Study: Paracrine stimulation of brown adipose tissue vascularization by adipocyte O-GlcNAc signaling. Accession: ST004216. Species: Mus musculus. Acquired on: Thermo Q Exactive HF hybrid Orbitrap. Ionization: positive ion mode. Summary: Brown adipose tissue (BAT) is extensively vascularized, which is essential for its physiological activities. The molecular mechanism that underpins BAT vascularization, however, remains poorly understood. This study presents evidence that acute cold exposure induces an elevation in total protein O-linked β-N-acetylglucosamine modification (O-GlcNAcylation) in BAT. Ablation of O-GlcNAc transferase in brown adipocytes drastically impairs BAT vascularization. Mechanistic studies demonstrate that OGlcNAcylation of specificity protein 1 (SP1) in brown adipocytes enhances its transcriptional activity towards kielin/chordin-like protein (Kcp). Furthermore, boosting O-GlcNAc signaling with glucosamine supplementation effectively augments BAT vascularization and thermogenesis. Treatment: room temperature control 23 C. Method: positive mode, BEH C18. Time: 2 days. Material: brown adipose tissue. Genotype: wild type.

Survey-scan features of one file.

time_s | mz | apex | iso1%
152 | 167.0837 | 9.9e5 | -
152 | 182.9860 | 6.2e5 | -
153 | 73.0649 | 1.6e6 | 6
153 | 121.0078 | 4.6e5 | -
154 | 131.0494 | 2.3e6 | -
154 | 127.1045 | 2.2e6 | 14
154 | 149.0600 | 2.0e6 | -
154 | 123.0554 | 9.0e5 | -
154 | 287.0765 | 8.1e5 | 21
156 | 111.0813 | 2.3e6 | -
156 | 267.0977 | 5.5e5 | 14
156 | 176.1137 | 5.2e5 | -
157 | 131.0494 | 3.1e6 | 10
157 | 127.1045 | 3.0e6 | 12
157 | 149.0600 | 2.5e6 | 9
157 | 107.0494 | 1.5e6 | 10
157 | 167.0839 | 1.4e6 | 12
157 | 188.0686 | 1.3e6 | 14
157 | 140.0796 | 1.1e6 | -
157 | 173.1101 | 4.9e5 | -
157 | 197.0988 | 4.3e5 | -
157 | 114.0728 | 4.1e5 | -
157 | 340.1955 | 3.8e5 | -
157 | 331.1653 | 3.6e5 | 33
157 | 93.0701 | 3.4e5 | -
157 | 158.0902 | 9.6e5 | -
157 | 91.0544 | 7.3e5 | -
157 | 439.5976 | 3.4e5 | -
158 | 268.1181 | 3.5e5 | -
159 | 98.9843 | 1.8e6 | -
159 | 184.9858 | 8.9e5 | -
159 | 127.0504 | 4.9e5 | -
159 | 247.1290 | 3.7e5 | -
160 | 170.9819 | 5.4e5 | -
160 | 298.1145 | 3.1e5 | -
164 | 143.9592 | 1.3e6 | -
164 | 128.9509 | 1.7e6 | -
164 | 307.0792 | 6.3e5 | -
164 | 219.1341 | 3.6e5 | 10
166 | 299.0818 | 1.6e6 | -
166 | 189.1236 | 8.5e5 | 8
167 | 118.0864 | 3.0e6 | -
167 | 478.1081 | 5.6e5 | 17
168 | 328.1389 | 2.2e6 | 16
168 | 337.1691 | 7.5e5 | 6
168 | 310.1283 | 3.0e5 | 16
168 | 159.9694 | 1.7e6 | -
172 | 118.0864 | 3.0e6 | -
172 | 149.9612 | 2.7e6 | -
172 | 143.9592 | 1.4e6 | -
172 | 161.9698 | 9.1e5 | -
173 | 247.1289 | 4.0e6 | 10
173 | 223.1079 | 7.6e5 | 11
175 | 203.1393 | 3.5e5 | 10
176 | 115.0755 | 3.8e5 | 6
177 | 189.1236 | 6.8e5 | 8
178 | 376.1713 | 6.6e5 | 16
179 | 118.0864 | 3.0e6 | -
179 | 98.9843 | 1.4e6 | -
179 | 116.9721 | 1.2e6 | -
180 | 143.9592 | 1.5e6 | -
180 | 361.1718 | 3.3e5 | -
181 | 261.1445 | 3.0e5 | 11
182 | 143.9592 | 1.6e6 | -
182 | 319.0348 | 1.2e6 | 7
182 | 202.1077 | 7.6e5 | 9
182 | 305.0556 | 7.0e5 | 10
182 | 461.2110 | 6.2e5 | -
182 | 320.0427 | 4.6e5 | 9
182 | 147.5468 | 3.4e5 | -
182 | 258.0738 | 3.3e5 | -
182 | 184.0971 | 2.9e5 | -
182 | 159.0549 | 2.9e5 | -
183 | 218.1390 | 4.8e5 | 9
183 | 217.1049 | 3.3e5 | -
183 | 195.1231 | 3.2e5 | -
185 | 161.9698 | 9.1e5 | -
185 | 201.1237 | 5.2e5 | -
185 | 229.1184 | 3.6e5 | -
186 | 222.1126 | 4.4e5 | 8
187 | 132.9584 | 1.2e6 | -
188 | 116.9721 | 1.2e6 | -
188 | 105.9350 | 5.8e5 | -
188 | 141.9588 | 5.0e6 | -
189 | 384.1149 | 2.0e6 | 15
189 | 159.9694 | 1.6e6 | -
189 | 102.9704 | 3.0e5 | -
191 | 98.9843 | 1.3e6 | -
191 | 116.9721 | 1.2e6 | -
191 | 98.9615 | 7.3e5 | -
191 | 164.1229 | 5.3e5 | -
192 | 143.9592 | 2.0e6 | -
192 | 150.0853 | 7.5e5 | -
192 | 149.0028 | 5.7e5 | -
192 | 218.1389 | 4.2e5 | -
192 | 211.1260 | 2.0e6 | 14
192 | 148.1060 | 6.5e5 | 16
192 | 128.9873 | 3.1e5 | -
193 | 136.1060 | 8.8e5 | -
193 | 164.1233 | 3.1e6 | 11
